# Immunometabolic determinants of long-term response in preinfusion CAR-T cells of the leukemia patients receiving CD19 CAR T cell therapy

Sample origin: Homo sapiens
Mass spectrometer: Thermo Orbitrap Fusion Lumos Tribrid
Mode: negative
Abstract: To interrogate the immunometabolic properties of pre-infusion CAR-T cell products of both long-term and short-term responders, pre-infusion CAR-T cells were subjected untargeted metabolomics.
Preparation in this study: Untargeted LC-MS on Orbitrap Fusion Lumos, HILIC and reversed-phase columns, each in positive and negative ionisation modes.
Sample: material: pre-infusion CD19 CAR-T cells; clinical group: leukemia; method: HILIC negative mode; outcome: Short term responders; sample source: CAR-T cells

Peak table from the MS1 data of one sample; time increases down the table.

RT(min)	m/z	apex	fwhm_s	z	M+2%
6.36	360.1374	1.4e5	5	-	-
6.36	320.0301	1.0e5	4	-	-
6.36	151.3269	5.7e4	4	-	-
6.36	181.0623	4.2e4	7	-	-
6.36	399.0248	4.1e4	4	-	-
6.36	293.0113	3.2e4	3	-	-
6.37	202.0931	3.4e5	6	-	-
6.37	565.1370	2.2e5	3	-	-
6.37	382.1191	2.1e5	5	-	-
6.37	355.1319	1.8e5	4	-	-
6.37	333.1498	1.7e5	4	-	-
6.37	233.0739	1.3e5	6	-	-
6.37	236.0483	8.8e4	5	-	-
6.37	233.0085	7.2e4	5	-	-
6.37	427.0534	7.0e4	5	-	-
6.37	120.0569	5.5e4	24	-	-
6.37	578.1617	5.5e4	3	-	-
6.37	284.0458	4.0e4	4	-	-
6.37	77.0581	3.9e4	4	-	-
6.38	202.0963	3.0e5	6	-	-
6.38	368.1562	2.8e5	7	1	-
6.38	115.0401	2.6e5	9	-	-
6.38	220.0489	8.9e4	9	-	-
6.38	201.3519	6.9e4	6	-	-
6.38	202.8095	6.6e4	6	-	-
6.38	89.8136	5.6e4	5	-	-
6.38	271.0296	3.2e4	4	-	-
6.38	429.0500	3.1e4	3	-	-
6.38	564.1331	3.0e4	3	-	-
6.39	91.0302	1.3e5	41	-	-
6.39	451.0979	1.0e5	3	-	-
6.39	421.0716	8.3e4	3	-	-
6.39	419.0622	8.2e4	5	-	-
6.39	254.0523	3.7e4	5	-	-
6.40	87.0088	2.9e5	8	-	-
6.40	337.0588	2.2e5	5	-	-
6.40	194.9889	6.0e4	12	-	-
6.40	168.0667	4.8e4	11	-	-
6.40	389.0355	3.9e4	6	-	-
6.40	390.9816	3.5e4	5	-	-
6.41	295.0645	1.2e5	7	-	-
6.41	307.0325	1.0e5	5	-	-
6.41	124.0768	3.1e4	9	-	-
6.41	197.9940	3.0e4	7	-	-
6.42	223.0199	3.4e5	7	-	-
6.42	305.0230	2.7e5	6	1	-
6.42	92.9280	1.9e5	3	-	-
6.42	244.0358	1.5e5	8	-	-
6.42	94.9251	1.4e5	3	-	-
6.42	127.0013	1.1e5	9	-	-
6.42	370.8686	8.3e4	7	1	-
6.42	267.0654	5.8e4	8	-	-
6.42	440.9495	3.9e4	5	-	-
6.42	469.0291	3.8e4	5	-	-
6.42	208.0589	3.7e4	7	-	-
6.42	199.0231	3.7e4	19	-	-
6.42	221.0039	3.7e4	4	-	-
6.42	257.0279	3.1e4	6	-	-
6.42	247.0776	3.1e4	4	-	-
6.43	128.0354	3.1e5	10	-	-
6.43	91.0301	1.2e5	2	-	-
6.43	387.0261	1.2e5	5	-	-
6.43	276.9428	7.3e4	6	-	-
6.43	395.1436	3.7e4	7	-	-
6.44	75.0101	3.9e4	11	-	-
6.44	112.9880	3.8e4	8	-	-
6.45	187.0806	3.3e5	10	-	-
6.45	116.9286	3.3e5	3	-	-
6.45	100.0040	1.9e5	14	-	-
6.45	360.0425	4.2e4	7	-	-
6.45	418.9129	3.7e4	5	-	-
6.45	432.0865	3.5e4	5	-	-
6.45	224.0235	3.5e4	5	-	-
6.46	254.9609	2.0e5	6	-	-
6.46	210.9313	1.6e5	6	-	-
6.46	286.9118	1.6e5	5	-	-
6.46	292.8914	1.4e5	8	-	-
6.46	314.9279	1.2e5	6	-	-
6.46	271.0546	1.1e5	7	-	-
6.46	350.0833	8.3e4	6	-	-
6.46	233.9242	8.0e4	8	-	-
6.46	358.9461	7.7e4	5	-	-
6.46	118.9696	7.1e4	8	-	-
6.46	142.0873	6.4e4	10	-	-
6.46	119.9470	5.7e4	6	-	-
6.46	336.9098	5.5e4	6	-	-
6.46	396.9307	4.8e4	3	-	-
6.46	336.9643	4.7e4	6	-	-
6.46	209.9339	4.3e4	5	-	-
6.46	246.0328	4.3e4	5	-	-
6.46	278.9974	4.2e4	5	-	-
6.46	374.8946	3.3e4	6	-	-
6.46	315.9273	3.3e4	5	-	-
6.46	338.9638	3.2e4	6	-	-
6.47	116.9725	2.1e5	8	-	-
6.47	256.9609	1.7e5	7	-	-
6.47	98.0248	1.6e5	11	-	-
6.47	91.0302	1.2e5	18	-	-
6.47	235.9535	1.1e5	5	-	-
6.47	250.9814	1.1e5	6	-	-
